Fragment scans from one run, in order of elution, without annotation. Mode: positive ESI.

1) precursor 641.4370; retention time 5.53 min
107.0683: 48
127.0712: 36
273.2550: 40
275.2774: 39
302.7960: 36
415.2908: 39
505.3121: 51
533.7504: 43
545.8611: 40
591.9412: 35
620.6022: 36
638.5021: 57
639.7052: 52
641.4349: 999

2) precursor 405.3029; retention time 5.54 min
85.0964: 66
123.1172: 33
125.0243: 52
163.0745: 175
165.1453: 33
173.1306: 47
210.0939: 38
223.1490: 61
238.9026: 33
303.2231: 33
360.2127: 36
360.3129: 35
403.2830: 999
405.2996: 919

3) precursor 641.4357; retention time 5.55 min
97.0914: 58
166.1271: 55
273.1611: 58
279.2254: 58
303.9478: 67
323.1164: 72
325.1969: 62
392.9559: 60
435.2314: 81
586.4097: 55
637.9136: 55
638.6172: 90
639.4186: 55
641.4364: 999

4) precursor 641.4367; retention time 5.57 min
161.1320: 108
186.1217: 91
191.0664: 98
199.1323: 95
210.1614: 111
244.8424: 95
301.2845: 114
477.3299: 114
506.3421: 108
545.3600: 98
590.3996: 108
638.4915: 108
639.4296: 153
641.4369: 999

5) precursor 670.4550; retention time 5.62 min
339.2964: 124
346.1728: 92
385.2133: 95
391.3050: 103
495.3698: 92
629.8391: 100
667.4588: 189
667.5121: 228
667.7906: 103
667.9763: 92
668.4915: 162
668.5224: 177
668.6255: 92
670.4493: 999

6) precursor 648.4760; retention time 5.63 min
99.0766: 119
108.0804: 215
115.0678: 104
117.0899: 289
141.1636: 86
175.1307: 413
204.1580: 81
233.1727: 304
337.1055: 999
338.1049: 180
340.2631: 79
349.2555: 96
645.4202: 165
646.4180: 86

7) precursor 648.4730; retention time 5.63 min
115.0675: 121
117.0841: 137
153.1222: 60
175.1287: 110
177.1104: 60
191.1791: 62
195.1443: 71
233.1759: 164
262.1903: 121
337.1038: 999
337.2183: 67
593.4226: 81
645.2040: 73
645.4874: 75

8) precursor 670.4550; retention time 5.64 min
215.1358: 35
273.1959: 47
279.2305: 39
281.1748: 48
282.9915: 28
303.2737: 28
337.1091: 56
357.0434: 29
626.9856: 29
667.5025: 37
667.5994: 40
668.0125: 29
668.7918: 36
670.4568: 999

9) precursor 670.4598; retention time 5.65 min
101.0921: 34
181.0858: 34
185.1155: 39
197.0114: 37
399.2281: 40
405.2738: 34
485.7195: 38
572.4919: 44
623.3257: 37
634.2352: 53
641.5693: 33
668.1033: 34
668.4946: 43
670.4553: 999

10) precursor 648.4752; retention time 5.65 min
87.0434: 186
101.0932: 216
108.0823: 402
115.0689: 193
117.0890: 372
137.1021: 292
175.1301: 551
195.1478: 196
204.1551: 292
233.1743: 282
234.1844: 173
262.1940: 196
337.1087: 999
338.1154: 156

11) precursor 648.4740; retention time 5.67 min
99.0805: 160
108.0819: 251
115.0688: 178
117.0850: 122
137.1031: 393
166.1306: 309
175.1304: 342
204.1507: 269
233.1759: 127
262.1959: 182
337.1059: 999
338.1046: 104
483.3489: 109
510.4958: 184

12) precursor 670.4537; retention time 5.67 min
117.0880: 56
197.1395: 51
271.0906: 62
437.3296: 56
483.3532: 51
503.3171: 46
579.3289: 48
667.1113: 65
667.4062: 95
667.5092: 86
667.9631: 64
668.4540: 132
668.6149: 56
670.4543: 999

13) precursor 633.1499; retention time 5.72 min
117.0883: 21
223.0623: 31
224.0662: 30
286.0101: 29
299.0726: 28
301.0544: 23
355.0745: 32
356.0626: 23
357.0685: 53
371.1027: 47
372.1029: 31
373.0956: 73
374.0957: 29
633.1506: 999

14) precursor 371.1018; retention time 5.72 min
216.9692: 79
228.9272: 73
247.2378: 82
269.0711: 73
285.0096: 729
286.0107: 222
287.9980: 82
299.0684: 136
312.3278: 82
331.2956: 98
338.0934: 98
355.0698: 999
356.0699: 342
357.0789: 200

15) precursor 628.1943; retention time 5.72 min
223.0617: 642
224.0629: 164
285.0092: 153
297.0780: 131
299.0634: 437
300.0570: 133
355.0696: 999
356.0678: 184
357.0674: 209
359.0231: 171
371.1017: 657
372.1031: 381
373.1006: 156
445.1202: 304

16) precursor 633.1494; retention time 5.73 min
137.1054: 35
223.0642: 28
225.0416: 32
301.0632: 34
341.0210: 24
355.0648: 24
357.0680: 37
371.0993: 54
373.0954: 138
630.3879: 85
630.8793: 41
631.3733: 22
631.4531: 38
633.1489: 999

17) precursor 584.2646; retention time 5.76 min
85.0974: 36
253.0976: 31
257.1318: 23
271.0988: 35
271.1413: 32
286.1308: 146
287.1324: 45
299.1395: 999
300.1426: 213
301.1487: 39
558.0089: 60
569.2363: 22
582.2458: 47
584.2634: 405

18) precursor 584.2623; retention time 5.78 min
185.0522: 33
227.1181: 44
229.9992: 37
286.1277: 132
287.1376: 31
299.1390: 999
300.1409: 176
301.1464: 51
325.3044: 31
411.3603: 42
448.3678: 32
553.8334: 35
558.0115: 111
584.2689: 324

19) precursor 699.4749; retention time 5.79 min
115.0719: 44
143.1077: 43
233.1805: 40
251.1402: 40
331.2264: 57
337.0859: 45
403.2492: 67
414.2968: 58
619.4129: 40
691.5305: 42
696.4296: 91
696.4974: 42
697.4896: 42
699.4747: 999

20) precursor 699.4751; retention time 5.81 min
83.0803: 74
185.1032: 57
206.1384: 74
235.1623: 68
248.1311: 59
251.2003: 55
334.2358: 55
337.0983: 123
389.2553: 62
414.2975: 119
696.4785: 68
697.4808: 76
697.5217: 59
699.4732: 999

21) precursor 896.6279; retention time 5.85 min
265.2746: 101
282.2871: 89
313.0861: 45
326.2611: 48
430.3266: 41
518.4899: 47
554.5153: 278
555.5433: 108
556.5222: 62
572.5241: 999
573.5266: 375
574.5237: 57
734.5847: 76
893.6411: 40

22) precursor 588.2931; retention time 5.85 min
162.9034: 104
214.1049: 140
227.1242: 104
288.1497: 182
299.1355: 999
300.1460: 120
301.1504: 670
303.1654: 117
310.2118: 107
337.1035: 130
558.0248: 172
585.4362: 221
586.0392: 182
588.2944: 195

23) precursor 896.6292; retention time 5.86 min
272.2512: 59
282.2731: 61
301.1236: 68
467.3596: 85
534.3371: 68
554.5110: 545
555.5172: 184
572.2578: 59
572.5269: 999
573.5245: 361
574.5302: 104
761.4546: 78
892.3676: 64
896.6354: 59

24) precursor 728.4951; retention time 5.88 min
117.0903: 55
166.1256: 63
175.1311: 81
186.1191: 56
186.1325: 59
195.7901: 45
233.1684: 61
235.1715: 58
318.0504: 45
337.1072: 371
543.3892: 45
725.9601: 52
726.5114: 63
728.4970: 999

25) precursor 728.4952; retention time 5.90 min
117.0877: 62
137.1026: 64
175.1338: 44
186.1219: 42
215.1581: 47
234.8367: 48
337.1055: 181
360.2556: 42
369.2571: 67
476.8507: 43
604.9807: 44
726.0052: 49
726.5170: 43
728.4973: 999

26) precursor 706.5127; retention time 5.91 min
99.0753: 122
101.0948: 302
108.0821: 663
115.0715: 211
117.0877: 990
137.1027: 269
166.1257: 507
175.1302: 999
176.1359: 186
204.1508: 214
233.1755: 327
291.2135: 147
349.2646: 119
365.1329: 159

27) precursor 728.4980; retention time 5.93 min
105.0671: 38
115.0716: 32
118.0897: 35
175.1313: 38
196.1378: 32
233.1785: 47
235.2508: 31
563.3917: 34
614.4101: 32
680.4525: 39
725.4121: 41
726.0178: 53
726.5187: 33
728.4949: 999

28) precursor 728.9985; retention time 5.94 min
108.0831: 192
117.0889: 170
176.7939: 99
186.1169: 108
215.1391: 99
258.0633: 145
389.2607: 105
425.3119: 102
621.4250: 130
679.4604: 102
717.5233: 114
727.0692: 114
727.4843: 585
729.0015: 999

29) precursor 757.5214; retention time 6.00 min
99.0769: 136
205.2007: 131
244.1654: 249
304.2377: 136
337.1005: 183
402.7705: 145
539.2944: 141
679.4755: 155
753.4928: 258
754.4949: 422
755.0437: 150
755.4532: 160
755.5239: 272
757.5151: 999

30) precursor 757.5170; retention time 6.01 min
100.0790: 52
186.1240: 52
228.8200: 52
291.2090: 74
367.1146: 53
377.2100: 53
383.8407: 61
421.2257: 53
498.2563: 52
546.5008: 66
753.4921: 76
754.4908: 142
755.5245: 133
757.5148: 999

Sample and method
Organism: Homo sapiens
Acquired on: maXis
This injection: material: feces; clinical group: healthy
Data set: DrugMetabolism
Tags: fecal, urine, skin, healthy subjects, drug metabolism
